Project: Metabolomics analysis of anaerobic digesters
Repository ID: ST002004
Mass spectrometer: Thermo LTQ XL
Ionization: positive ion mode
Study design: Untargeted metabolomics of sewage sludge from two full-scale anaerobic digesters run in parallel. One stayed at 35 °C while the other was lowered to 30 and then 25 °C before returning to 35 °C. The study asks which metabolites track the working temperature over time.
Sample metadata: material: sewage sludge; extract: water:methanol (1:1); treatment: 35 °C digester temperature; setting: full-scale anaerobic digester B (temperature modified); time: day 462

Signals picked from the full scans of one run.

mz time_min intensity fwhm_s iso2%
391.284 8.32 9.0e3 14 -
260.222 8.32 8.6e3 12 -
153.090 8.32 8.3e3 26 -
105.042 8.32 8.1e3 36 -
468.352 8.33 2.2e4 9 -
477.766 8.33 2.0e4 13 -
467.802 8.33 1.8e4 19 -
458.297 8.33 1.2e4 12 -
164.106 8.35 5.4e4 4 -
178.122 8.35 2.0e4 16 -
449.216 8.35 1.7e4 16 -
146.099 8.35 1.7e4 34 -
114.091 8.35 1.2e4 19 -
165.109 8.36 3.8e5 8 -
64.015 8.36 2.1e5 25 -
490.366 8.36 2.6e4 4 -
500.830 8.36 2.2e4 7 -
370.998 8.36 1.8e4 19 -
253.085 8.36 1.7e4 39 -
342.239 8.36 1.3e4 16 -
254.157 8.36 9.9e3 24 -
334.046 8.36 9.0e3 6 -
192.141 8.38 6.5e4 27 -
118.086 8.38 5.1e4 45 -
286.107 8.38 3.0e4 13 -
511.829 8.38 1.6e4 22 -
333.221 8.38 1.6e4 3 -
80.993 8.38 1.2e4 5 -
593.201 8.38 1.1e4 12 -
247.210 8.38 1.1e4 13 -
164.107 8.39 1.7e5 7 -
286.122 8.39 3.6e4 13 -
431.286 8.39 1.2e4 24 -
489.314 8.41 3.9e4 14 -
475.298 8.41 1.3e4 14 -
201.123 8.41 1.1e4 14 -
331.267 8.41 8.9e3 4 -
273.030 8.41 8.0e3 14 -
205.097 8.42 5.5e4 10 -
330.264 8.42 2.3e4 9 -
359.229 8.42 2.1e4 13 -
350.207 8.42 2.0e4 17 -
288.117 8.42 1.9e4 11 -
499.778 8.42 1.7e4 16 -
522.292 8.42 1.4e4 4 -
286.130 8.42 1.0e4 12 -
514.857 8.42 1.0e4 4 -
263.178 8.42 8.4e3 9 -
60.044 8.44 3.0e5 8 -
166.086 8.44 3.0e5 4 -
453.285 8.44 2.0e4 14 -
263.139 8.44 1.6e4 7 -
407.229 8.44 1.1e4 39 -
231.165 8.44 1.0e4 10 -
239.139 8.44 9.2e3 7 -
97.076 8.44 8.7e3 13 -
140.001 8.45 9.0e4 38 -
512.378 8.45 1.7e4 7 -
522.844 8.45 1.4e4 8 -
117.113 8.45 9.1e3 6 -
123.089 8.47 1.6e4 13 -
167.110 8.47 1.4e4 27 -
188.070 8.47 1.3e4 10 -
309.098 8.47 1.3e4 18 -
485.764 8.47 8.8e3 14 -
242.087 8.48 2.1e4 27 -
379.198 8.48 1.2e4 8 -
463.750 8.48 1.2e4 13 -
497.813 8.48 8.1e3 7 -
281.149 8.50 2.1e4 10 -
453.287 8.50 1.7e4 7 -
534.392 8.50 1.5e4 13 -
126.127 8.50 1.4e4 10 -
401.276 8.51 2.1e4 20 -
475.800 8.51 1.3e4 21 -
488.306 8.51 1.3e4 19 -
544.856 8.51 1.1e4 12 -
146.980 8.51 1.1e4 20 -
95.060 8.51 9.3e3 13 -
64.015 8.53 2.4e5 13 -
120.080 8.53 2.1e4 10 -
164.096 8.53 9.1e3 9 -
79.989 8.54 3.6e5 9 -
511.327 8.54 5.0e4 16 -
268.098 8.54 3.3e4 7 -
314.280 8.54 2.4e4 4 -
427.291 8.54 1.1e4 12 -
276.134 8.54 1.0e4 9 -
171.149 8.55 6.2e4 44 -
120.081 8.55 1.3e4 12 -
306.264 8.55 1.0e4 31 -
166.115 8.57 1.5e4 46 -
345.170 8.57 1.4e4 48 -
289.113 8.57 1.2e4 39 -
309.099 8.57 1.2e4 10 -
320.258 8.58 3.0e4 10 -
336.192 8.58 2.9e4 12 -
364.285 8.58 1.9e4 10 -
475.300 8.58 1.3e4 10 -
556.405 8.58 8.3e3 5 -
